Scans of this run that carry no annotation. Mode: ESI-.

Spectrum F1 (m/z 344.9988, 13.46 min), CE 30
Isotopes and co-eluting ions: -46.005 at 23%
strong (>30%): 59.0138 201.0255 202.9874
medium (5-30%): 61.9883 159.0148 160.9767 174.9923 187.0098 202.0272 203.0219 217.0028
weak (<5%): 57.0343 87.0088 97.0657 113.0607 143.0712 188.0108 203.9859

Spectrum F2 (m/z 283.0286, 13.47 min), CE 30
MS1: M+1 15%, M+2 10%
strong (>30%): 59.0138 201.0253
medium (5-30%): 157.0356 202.0270 202.9874 217.0030
weak (<5%): 174.9923 203.0219

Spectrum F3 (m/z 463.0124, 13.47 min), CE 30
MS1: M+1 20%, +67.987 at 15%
strong (>30%): 217.0028
medium (5-30%): 59.0137 61.9883 174.9923 218.0063 299.0060

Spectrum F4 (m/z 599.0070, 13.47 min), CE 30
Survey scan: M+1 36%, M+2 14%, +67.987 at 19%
strong (>30%): 217.0028 374.9921
medium (5-30%): 59.0137 61.9883 174.9922 202.9873 218.0059
weak (<5%): 194.9551 201.0250 359.0140 360.9760 375.9943

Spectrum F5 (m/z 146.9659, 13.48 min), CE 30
strong (>30%): 61.9883

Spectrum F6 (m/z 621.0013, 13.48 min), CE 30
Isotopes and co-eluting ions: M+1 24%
strong (>30%): 217.0028 374.9920
medium (5-30%): 59.0137 61.9883 218.0061 375.9954
weak (<5%): 141.0168 174.9922

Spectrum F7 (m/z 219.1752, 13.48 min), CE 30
strong (>30%): 59.0138 174.9923
medium (5-30%): 60.0171 61.9883 175.9958 178.9852 217.0028 219.1752
weak (<5%): 61.0180

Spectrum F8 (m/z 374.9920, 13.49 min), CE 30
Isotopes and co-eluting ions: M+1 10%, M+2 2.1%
strong (>30%): 217.0028
medium (5-30%): 59.0138 174.9923 218.0062
weak (<5%): 374.9923

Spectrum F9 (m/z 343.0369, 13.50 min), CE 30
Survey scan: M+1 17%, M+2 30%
strong (>30%): 59.0138 201.0253
medium (5-30%): 187.0095 202.0272 202.9872
weak (<5%): 61.9883 87.0087 157.0354 159.0148 174.9922 203.0219

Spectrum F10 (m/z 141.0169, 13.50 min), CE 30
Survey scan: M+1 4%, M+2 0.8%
strong (>30%): 59.0138

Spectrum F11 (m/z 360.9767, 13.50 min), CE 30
strong (>30%): 59.0138 217.0028
medium (5-30%): 174.9923 201.0254 202.0273 202.9873 203.0228 218.0061
weak (<5%): 61.9883

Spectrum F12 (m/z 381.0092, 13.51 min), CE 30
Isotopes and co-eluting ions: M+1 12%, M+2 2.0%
strong (>30%): 217.0028
medium (5-30%): 59.0137 174.9923 218.0061
weak (<5%): 61.9883

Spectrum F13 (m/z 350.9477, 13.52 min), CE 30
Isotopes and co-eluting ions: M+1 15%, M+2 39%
strong (>30%): 192.9584
medium (5-30%): 59.0137 61.9883 150.9477 187.0095 193.9614 194.9554 252.9155 270.9261
weak (<5%): 201.0255

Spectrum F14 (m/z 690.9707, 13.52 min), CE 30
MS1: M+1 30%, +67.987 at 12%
strong (>30%): 61.9883 217.0028 374.9921
medium (5-30%): 59.0138 82.9542 174.9924 218.0065
weak (<5%): 141.0169 375.9958 532.9824

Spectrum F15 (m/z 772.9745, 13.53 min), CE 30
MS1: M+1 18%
strong (>30%): 217.0028 374.9919
medium (5-30%): 59.0137 61.9883 218.0061 375.9954 532.9780
weak (<5%): 82.9541 141.0170 174.9925

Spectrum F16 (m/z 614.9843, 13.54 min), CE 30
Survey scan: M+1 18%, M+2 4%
strong (>30%): 217.0027 374.9920
medium (5-30%): 59.0137 61.9883 174.9922 218.0061
weak (<5%): 375.9954 532.9813

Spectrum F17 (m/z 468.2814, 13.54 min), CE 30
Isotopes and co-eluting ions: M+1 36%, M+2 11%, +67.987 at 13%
strong (>30%): 59.0138 61.9883
medium (5-30%): 406.2876
weak (<5%): 60.0172 407.2870

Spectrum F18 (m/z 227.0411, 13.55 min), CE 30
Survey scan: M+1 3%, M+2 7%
strong (>30%): 59.0138
weak (<5%): 167.0200

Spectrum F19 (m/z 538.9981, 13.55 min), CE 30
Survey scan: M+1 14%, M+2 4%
strong (>30%): 217.0028 374.9920
medium (5-30%): 59.0138 61.9883 174.9923 218.0061 375.9951

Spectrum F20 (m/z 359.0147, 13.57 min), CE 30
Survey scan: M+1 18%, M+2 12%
strong (>30%): 59.0138 217.0028
medium (5-30%): 174.9923 201.0254 202.0267 218.0061
weak (<5%): 202.9873

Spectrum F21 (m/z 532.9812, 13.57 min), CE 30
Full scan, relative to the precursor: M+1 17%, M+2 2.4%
strong (>30%): 217.0028 374.9920
medium (5-30%): 59.0137 61.9883 174.9924 218.0061
weak (<5%): 375.9956

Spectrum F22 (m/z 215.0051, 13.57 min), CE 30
strong (>30%): 59.0138 174.9923
medium (5-30%): 154.9472
weak (<5%): 132.9819

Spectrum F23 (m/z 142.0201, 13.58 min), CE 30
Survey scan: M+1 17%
strong (>30%): 59.0138

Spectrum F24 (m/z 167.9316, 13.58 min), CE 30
strong (>30%): 61.9883 76.9700 82.9541 149.0094
medium (5-30%): 84.9512 94.9806 125.0971 150.0090 150.9887 153.0066
weak (<5%): 151.0057 166.0510 167.9313

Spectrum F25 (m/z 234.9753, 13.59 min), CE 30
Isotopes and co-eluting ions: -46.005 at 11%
strong (>30%): 59.0138 233.1545
medium (5-30%): 194.9812 207.9522 232.9249 234.9755
weak (<5%): 60.0170 98.9066 175.9623 214.9136

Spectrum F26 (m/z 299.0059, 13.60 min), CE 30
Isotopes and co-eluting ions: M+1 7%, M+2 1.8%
strong (>30%): 59.0138 217.0028
medium (5-30%): 174.9923 218.0061

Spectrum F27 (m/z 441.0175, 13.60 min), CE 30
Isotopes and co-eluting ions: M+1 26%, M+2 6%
strong (>30%): 217.0028
medium (5-30%): 59.0137 61.9883 174.9924 201.0253 202.9873 218.0063 359.0147 360.0169
weak (<5%): 202.0268

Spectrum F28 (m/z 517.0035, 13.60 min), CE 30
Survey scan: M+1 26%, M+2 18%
strong (>30%): 217.0028
medium (5-30%): 59.0138 61.9883 174.9922 201.0255 218.0064 359.0141 374.9921
weak (<5%): 375.9949

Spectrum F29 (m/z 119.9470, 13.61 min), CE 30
strong (>30%): 61.9883
medium (5-30%): 59.0138
weak (<5%): 93.0346

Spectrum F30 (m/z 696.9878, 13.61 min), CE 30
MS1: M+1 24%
strong (>30%): 61.9883 217.0029 374.9922
medium (5-30%): 59.0137 218.0058 375.9951 532.9821
weak (<5%): 174.9926

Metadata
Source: Homo sapiens
Mass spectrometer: Thermo Q Exactive Orbitrap
Study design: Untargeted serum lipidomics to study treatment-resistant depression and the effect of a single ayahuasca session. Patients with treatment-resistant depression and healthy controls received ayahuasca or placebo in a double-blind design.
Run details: material: blood serum; treatment: placebo; clinical group: treatment-resistant depression; sample source: Blood serum; chromatography: Reversed phase; ACQUITY UPLC BEH C18 (50 x 2.1 mm, 1.7 µm)
Data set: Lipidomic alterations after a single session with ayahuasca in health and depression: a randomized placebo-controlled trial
